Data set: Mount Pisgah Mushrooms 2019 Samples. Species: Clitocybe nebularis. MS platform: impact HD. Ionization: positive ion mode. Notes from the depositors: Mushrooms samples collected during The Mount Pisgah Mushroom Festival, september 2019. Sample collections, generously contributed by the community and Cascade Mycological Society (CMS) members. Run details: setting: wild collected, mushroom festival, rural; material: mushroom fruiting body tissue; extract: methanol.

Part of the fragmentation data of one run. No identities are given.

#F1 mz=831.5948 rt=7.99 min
m/z=86.065; intensity=1
m/z=104.078; intensity=1
m/z=105.040; intensity=1
m/z=122.068; intensity=2
m/z=132.076; intensity=4
m/z=173.068; intensity=1
m/z=184.052; intensity=1
m/z=493.392; intensity=1
m/z=546.380; intensity=1
m/z=575.502; intensity=1
m/z=601.525; intensity=1
m/z=621.522; intensity=1
m/z=704.617; intensity=4
m/z=705.623; intensity=1
m/z=717.454; intensity=1
m/z=718.450; intensity=1
m/z=804.556; intensity=1
m/z=828.640; intensity=1
m/z=828.749; intensity=1
m/z=829.605; intensity=2
m/z=829.644; intensity=2
m/z=831.593; intensity=100

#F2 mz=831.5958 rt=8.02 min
m/z=105.041; intensity=1
m/z=122.068; intensity=2
m/z=132.074; intensity=3
m/z=175.088; intensity=1
m/z=184.057; intensity=1
m/z=197.061; intensity=2
m/z=253.092; intensity=1
m/z=253.126; intensity=1
m/z=325.141; intensity=1
m/z=545.373; intensity=1
m/z=575.508; intensity=1
m/z=601.517; intensity=1
m/z=692.619; intensity=1
m/z=704.616; intensity=2
m/z=717.441; intensity=2
m/z=770.688; intensity=1
m/z=771.613; intensity=2
m/z=828.493; intensity=1
m/z=828.678; intensity=2
m/z=829.627; intensity=2
m/z=829.694; intensity=2
m/z=831.594; intensity=100

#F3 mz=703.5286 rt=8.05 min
m/z=122.070; intensity=2
m/z=164.070; intensity=2
m/z=165.070; intensity=3
m/z=184.051; intensity=2
m/z=191.156; intensity=2
m/z=321.156; intensity=45
m/z=322.160; intensity=8
m/z=329.145; intensity=2
m/z=343.229; intensity=1
m/z=355.068; intensity=1
m/z=365.091; intensity=2
m/z=383.194; intensity=1
m/z=495.267; intensity=4
m/z=551.327; intensity=4
m/z=607.390; intensity=5
m/z=645.363; intensity=3
m/z=663.470; intensity=2
m/z=700.561; intensity=2
m/z=700.619; intensity=2
m/z=701.436; intensity=3
m/z=701.574; intensity=3
m/z=703.530; intensity=100

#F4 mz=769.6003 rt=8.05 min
m/z=104.078; intensity=2
m/z=105.040; intensity=3
m/z=110.034; intensity=2
m/z=122.069; intensity=6
m/z=123.017; intensity=3
m/z=163.986; intensity=3
m/z=194.986; intensity=3
m/z=195.080; intensity=7
m/z=489.354; intensity=6
m/z=490.355; intensity=4
m/z=513.354; intensity=6
m/z=514.361; intensity=2
m/z=575.503; intensity=5
m/z=576.505; intensity=3
m/z=584.468; intensity=2
m/z=597.483; intensity=3
m/z=739.420; intensity=2
m/z=766.570; intensity=4
m/z=767.534; intensity=3
m/z=767.592; intensity=5
m/z=767.727; intensity=2
m/z=769.599; intensity=100

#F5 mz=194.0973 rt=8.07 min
m/z=77.006; intensity=4
m/z=79.021; intensity=12
m/z=95.019; intensity=4
m/z=103.025; intensity=26
m/z=105.016; intensity=3
m/z=105.041; intensity=100
m/z=106.044; intensity=8

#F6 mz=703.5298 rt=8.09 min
m/z=105.039; intensity=2
m/z=122.070; intensity=5
m/z=123.014; intensity=3
m/z=164.072; intensity=3
m/z=250.138; intensity=2
m/z=321.157; intensity=46
m/z=321.202; intensity=2
m/z=322.159; intensity=3
m/z=365.095; intensity=2
m/z=424.327; intensity=2
m/z=495.267; intensity=4
m/z=551.326; intensity=6
m/z=563.501; intensity=3
m/z=607.397; intensity=3
m/z=617.475; intensity=2
m/z=663.451; intensity=6
m/z=700.579; intensity=4
m/z=701.334; intensity=3
m/z=701.427; intensity=6
m/z=701.513; intensity=2
m/z=701.562; intensity=5
m/z=703.530; intensity=100

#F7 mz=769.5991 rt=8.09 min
m/z=123.014; intensity=5
m/z=146.957; intensity=2
m/z=194.984; intensity=3
m/z=195.081; intensity=8
m/z=489.349; intensity=3
m/z=490.359; intensity=3
m/z=491.369; intensity=4
m/z=513.347; intensity=10
m/z=514.354; intensity=3
m/z=561.490; intensity=3
m/z=575.500; intensity=4
m/z=576.494; intensity=2
m/z=597.485; intensity=5
m/z=713.562; intensity=2
m/z=739.434; intensity=4
m/z=766.552; intensity=4
m/z=766.646; intensity=2
m/z=767.534; intensity=3
m/z=767.574; intensity=4
m/z=767.610; intensity=5
m/z=767.666; intensity=2
m/z=769.600; intensity=100

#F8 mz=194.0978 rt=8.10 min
m/z=77.006; intensity=4
m/z=79.022; intensity=13
m/z=95.019; intensity=4
m/z=103.025; intensity=19
m/z=105.041; intensity=100
m/z=106.045; intensity=7

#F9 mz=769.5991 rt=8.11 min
m/z=104.075; intensity=2
m/z=105.043; intensity=2
m/z=122.070; intensity=2
m/z=161.111; intensity=2
m/z=184.050; intensity=2
m/z=194.982; intensity=4
m/z=195.079; intensity=8
m/z=489.354; intensity=6
m/z=491.359; intensity=2
m/z=513.352; intensity=12
m/z=514.357; intensity=3
m/z=515.372; intensity=2
m/z=575.502; intensity=2
m/z=576.508; intensity=3
m/z=597.483; intensity=4
m/z=707.457; intensity=2
m/z=739.437; intensity=2
m/z=766.565; intensity=3
m/z=766.635; intensity=2
m/z=767.496; intensity=2
m/z=767.584; intensity=5
m/z=769.598; intensity=100

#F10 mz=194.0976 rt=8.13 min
m/z=77.005; intensity=4
m/z=79.021; intensity=16
m/z=103.025; intensity=19
m/z=105.017; intensity=5
m/z=105.041; intensity=100
m/z=106.045; intensity=7

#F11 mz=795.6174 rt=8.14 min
m/z=101.040; intensity=2
m/z=109.070; intensity=3
m/z=122.067; intensity=3
m/z=124.011; intensity=2
m/z=184.050; intensity=3
m/z=193.072; intensity=2
m/z=194.984; intensity=2
m/z=195.080; intensity=7
m/z=365.092; intensity=2
m/z=491.373; intensity=2
m/z=493.391; intensity=2
m/z=513.352; intensity=6
m/z=514.353; intensity=2
m/z=515.364; intensity=4
m/z=516.363; intensity=2
m/z=601.512; intensity=2
m/z=623.502; intensity=2
m/z=763.433; intensity=2
m/z=793.432; intensity=2
m/z=793.468; intensity=2
m/z=793.598; intensity=6
m/z=795.615; intensity=100

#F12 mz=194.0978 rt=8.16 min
m/z=77.005; intensity=5
m/z=79.021; intensity=11
m/z=103.025; intensity=21
m/z=105.016; intensity=5
m/z=105.041; intensity=100
m/z=106.044; intensity=8

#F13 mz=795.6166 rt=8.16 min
m/z=109.072; intensity=2
m/z=146.957; intensity=1
m/z=173.094; intensity=1
m/z=184.053; intensity=2
m/z=195.082; intensity=4
m/z=196.079; intensity=1
m/z=198.070; intensity=1
m/z=303.220; intensity=1
m/z=437.183; intensity=1
m/z=491.367; intensity=3
m/z=513.352; intensity=7
m/z=514.354; intensity=3
m/z=515.364; intensity=5
m/z=516.365; intensity=1
m/z=601.541; intensity=3
m/z=623.495; intensity=4
m/z=624.507; intensity=2
m/z=763.419; intensity=1
m/z=792.562; intensity=2
m/z=793.500; intensity=1
m/z=793.602; intensity=5
m/z=795.617; intensity=100

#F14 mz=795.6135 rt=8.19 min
m/z=105.040; intensity=3
m/z=122.069; intensity=2
m/z=123.089; intensity=2
m/z=124.012; intensity=2
m/z=124.093; intensity=2
m/z=155.082; intensity=2
m/z=184.053; intensity=3
m/z=195.079; intensity=9
m/z=491.366; intensity=2
m/z=513.349; intensity=11
m/z=514.357; intensity=2
m/z=515.368; intensity=6
m/z=516.378; intensity=2
m/z=599.510; intensity=1
m/z=601.521; intensity=3
m/z=602.523; intensity=2
m/z=623.501; intensity=3
m/z=624.503; intensity=2
m/z=792.629; intensity=2
m/z=793.540; intensity=3
m/z=793.594; intensity=7
m/z=795.615; intensity=100

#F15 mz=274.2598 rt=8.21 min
m/z=88.043; intensity=12
m/z=102.063; intensity=5
m/z=105.040; intensity=2
m/z=106.057; intensity=14
m/z=117.041; intensity=4
m/z=123.054; intensity=3
m/z=133.070; intensity=3
m/z=191.067; intensity=3
m/z=199.125; intensity=3
m/z=205.087; intensity=4
m/z=212.220; intensity=2
m/z=217.085; intensity=3
m/z=230.123; intensity=4
m/z=233.119; intensity=4
m/z=254.231; intensity=3
m/z=256.247; intensity=13
m/z=272.196; intensity=2
m/z=272.245; intensity=3
m/z=274.260; intensity=100

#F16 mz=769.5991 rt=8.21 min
m/z=104.079; intensity=2
m/z=123.054; intensity=2
m/z=155.082; intensity=2
m/z=195.080; intensity=5
m/z=263.230; intensity=2
m/z=467.366; intensity=2
m/z=468.368; intensity=2
m/z=489.352; intensity=6
m/z=490.358; intensity=2
m/z=513.355; intensity=11
m/z=514.356; intensity=3
m/z=515.367; intensity=2
m/z=575.505; intensity=3
m/z=597.486; intensity=4
m/z=598.489; intensity=3
m/z=639.489; intensity=2
m/z=640.501; intensity=2
m/z=739.430; intensity=2
m/z=766.534; intensity=2
m/z=767.537; intensity=2
m/z=767.602; intensity=3
m/z=769.600; intensity=100

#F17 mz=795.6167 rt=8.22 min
m/z=105.039; intensity=1
m/z=122.069; intensity=4
m/z=160.974; intensity=1
m/z=184.052; intensity=2
m/z=195.081; intensity=5
m/z=235.087; intensity=1
m/z=393.312; intensity=2
m/z=491.368; intensity=2
m/z=493.375; intensity=2
m/z=513.353; intensity=5
m/z=514.358; intensity=3
m/z=515.368; intensity=6
m/z=516.372; intensity=2
m/z=601.516; intensity=2
m/z=623.500; intensity=5
m/z=624.505; intensity=3
m/z=765.436; intensity=2
m/z=792.584; intensity=2
m/z=792.627; intensity=2
m/z=793.533; intensity=2
m/z=793.603; intensity=7
m/z=795.617; intensity=100

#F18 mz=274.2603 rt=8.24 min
m/z=88.044; intensity=8
m/z=102.061; intensity=3
m/z=105.040; intensity=5
m/z=106.056; intensity=10
m/z=129.044; intensity=3
m/z=178.056; intensity=3
m/z=205.082; intensity=3
m/z=212.219; intensity=5
m/z=230.120; intensity=4
m/z=230.230; intensity=6
m/z=233.115; intensity=5
m/z=254.232; intensity=4
m/z=256.247; intensity=20
m/z=257.253; intensity=5
m/z=274.260; intensity=100

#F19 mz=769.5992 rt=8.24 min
m/z=109.072; intensity=2
m/z=173.095; intensity=1
m/z=184.050; intensity=2
m/z=194.979; intensity=1
m/z=195.078; intensity=8
m/z=196.087; intensity=1
m/z=263.220; intensity=1
m/z=467.371; intensity=1
m/z=489.349; intensity=7
m/z=491.366; intensity=3
m/z=513.352; intensity=11
m/z=514.355; intensity=3
m/z=575.500; intensity=3
m/z=597.482; intensity=4
m/z=598.489; intensity=2
m/z=611.477; intensity=1
m/z=639.505; intensity=3
m/z=640.506; intensity=2
m/z=739.432; intensity=1
m/z=767.628; intensity=3
m/z=767.732; intensity=1
m/z=769.600; intensity=100

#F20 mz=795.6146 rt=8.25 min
m/z=81.039; intensity=1
m/z=105.040; intensity=2
m/z=122.069; intensity=3
m/z=176.046; intensity=3
m/z=178.971; intensity=2
m/z=184.053; intensity=2
m/z=195.078; intensity=5
m/z=221.095; intensity=2
m/z=491.374; intensity=2
m/z=493.388; intensity=2
m/z=494.380; intensity=1
m/z=513.352; intensity=8
m/z=514.356; intensity=5
m/z=515.362; intensity=6
m/z=516.374; intensity=2
m/z=601.514; intensity=2
m/z=623.504; intensity=5
m/z=624.502; intensity=2
m/z=639.504; intensity=3
m/z=792.625; intensity=2
m/z=793.601; intensity=7
m/z=795.616; intensity=100

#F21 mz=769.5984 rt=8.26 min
m/z=104.077; intensity=2
m/z=109.072; intensity=3
m/z=122.071; intensity=2
m/z=155.082; intensity=2
m/z=194.982; intensity=2
m/z=195.079; intensity=13
m/z=437.190; intensity=2
m/z=467.370; intensity=2
m/z=489.351; intensity=5
m/z=490.359; intensity=2
m/z=491.366; intensity=4
m/z=513.352; intensity=14
m/z=514.356; intensity=4
m/z=575.506; intensity=6
m/z=576.518; intensity=2
m/z=597.480; intensity=4
m/z=598.481; intensity=3
m/z=639.499; intensity=5
m/z=640.500; intensity=5
m/z=767.587; intensity=3
m/z=767.731; intensity=2
m/z=769.600; intensity=100

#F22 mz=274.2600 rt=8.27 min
m/z=88.044; intensity=8
m/z=102.062; intensity=3
m/z=105.042; intensity=2
m/z=106.057; intensity=5
m/z=218.091; intensity=3
m/z=254.233; intensity=6
m/z=256.248; intensity=20
m/z=257.250; intensity=4
m/z=274.259; intensity=100

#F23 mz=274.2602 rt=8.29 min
m/z=70.033; intensity=3
m/z=88.045; intensity=8
m/z=102.063; intensity=5
m/z=105.041; intensity=7
m/z=106.056; intensity=10
m/z=149.109; intensity=3
m/z=191.063; intensity=2
m/z=205.080; intensity=3
m/z=212.221; intensity=4
m/z=230.123; intensity=5
m/z=230.232; intensity=3
m/z=231.119; intensity=2
m/z=254.232; intensity=4
m/z=256.249; intensity=16
m/z=272.219; intensity=3
m/z=274.260; intensity=100

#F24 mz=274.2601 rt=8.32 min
m/z=100.043; intensity=4
m/z=102.062; intensity=4
m/z=106.057; intensity=7
m/z=117.044; intensity=3
m/z=129.046; intensity=3
m/z=184.956; intensity=3
m/z=191.066; intensity=7
m/z=230.121; intensity=5
m/z=230.232; intensity=3
m/z=233.116; intensity=3
m/z=254.231; intensity=2
m/z=256.249; intensity=15
m/z=257.251; intensity=3
m/z=274.260; intensity=100

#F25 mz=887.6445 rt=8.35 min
m/z=146.958; intensity=2
m/z=194.101; intensity=2
m/z=249.129; intensity=2
m/z=289.129; intensity=31
m/z=290.135; intensity=6
m/z=599.499; intensity=2
m/z=600.494; intensity=1
m/z=607.398; intensity=18
m/z=608.402; intensity=7
m/z=609.410; intensity=3
m/z=621.483; intensity=3
m/z=717.444; intensity=7
m/z=718.456; intensity=3
m/z=719.456; intensity=2
m/z=745.471; intensity=1
m/z=804.556; intensity=3
m/z=805.573; intensity=2
m/z=832.615; intensity=1
m/z=884.711; intensity=3
m/z=885.658; intensity=2
m/z=885.719; intensity=3
m/z=887.644; intensity=100

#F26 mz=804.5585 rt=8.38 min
m/z=86.065; intensity=11
m/z=132.074; intensity=8
m/z=146.957; intensity=91
m/z=164.971; intensity=5
m/z=465.232; intensity=8
m/z=524.304; intensity=4
m/z=575.500; intensity=6
m/z=599.502; intensity=31
m/z=600.502; intensity=13
m/z=621.485; intensity=100
m/z=622.490; intensity=39
m/z=623.493; intensity=8
m/z=717.449; intensity=6
m/z=736.657; intensity=4
m/z=745.484; intensity=62
m/z=746.481; intensity=32
m/z=747.495; intensity=6
m/z=765.446; intensity=7
m/z=801.575; intensity=8
m/z=801.628; intensity=6
m/z=802.600; intensity=6
m/z=804.557; intensity=99

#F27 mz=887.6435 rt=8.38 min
m/z=249.133; intensity=1
m/z=289.129; intensity=31
m/z=290.134; intensity=4
m/z=461.188; intensity=1
m/z=585.424; intensity=2
m/z=586.417; intensity=1
m/z=607.398; intensity=15
m/z=608.402; intensity=5
m/z=609.404; intensity=2
m/z=621.485; intensity=1
m/z=717.446; intensity=3
m/z=718.448; intensity=2
m/z=719.462; intensity=1
m/z=739.426; intensity=1
m/z=763.431; intensity=1
m/z=804.557; intensity=2
m/z=825.782; intensity=1
m/z=884.668; intensity=1
m/z=884.763; intensity=1
m/z=885.606; intensity=2
m/z=885.713; intensity=2
m/z=887.645; intensity=100

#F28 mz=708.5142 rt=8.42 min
m/z=439.194; intensity=14
m/z=440.200; intensity=4
m/z=472.354; intensity=3
m/z=495.262; intensity=72
m/z=496.267; intensity=21
m/z=497.267; intensity=3
m/z=551.327; intensity=100
m/z=552.330; intensity=32
m/z=553.331; intensity=7
m/z=607.390; intensity=85
m/z=608.395; intensity=44
m/z=609.397; intensity=13
m/z=663.456; intensity=68
m/z=664.459; intensity=36
m/z=665.461; intensity=9

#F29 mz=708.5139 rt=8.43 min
m/z=439.196; intensity=11
m/z=495.262; intensity=82
m/z=496.264; intensity=29
m/z=497.279; intensity=6
m/z=551.327; intensity=98
m/z=552.331; intensity=47
m/z=553.330; intensity=9
m/z=607.390; intensity=100
m/z=608.394; intensity=45
m/z=609.397; intensity=8
m/z=663.455; intensity=79
m/z=664.460; intensity=45
m/z=665.459; intensity=10

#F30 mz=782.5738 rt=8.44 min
m/z=105.040; intensity=12
m/z=122.069; intensity=14
m/z=124.061; intensity=4
m/z=184.052; intensity=100
m/z=185.056; intensity=5
m/z=551.326; intensity=5
m/z=607.388; intensity=8
m/z=608.396; intensity=3
m/z=663.453; intensity=7
m/z=664.455; intensity=4
m/z=782.571; intensity=9
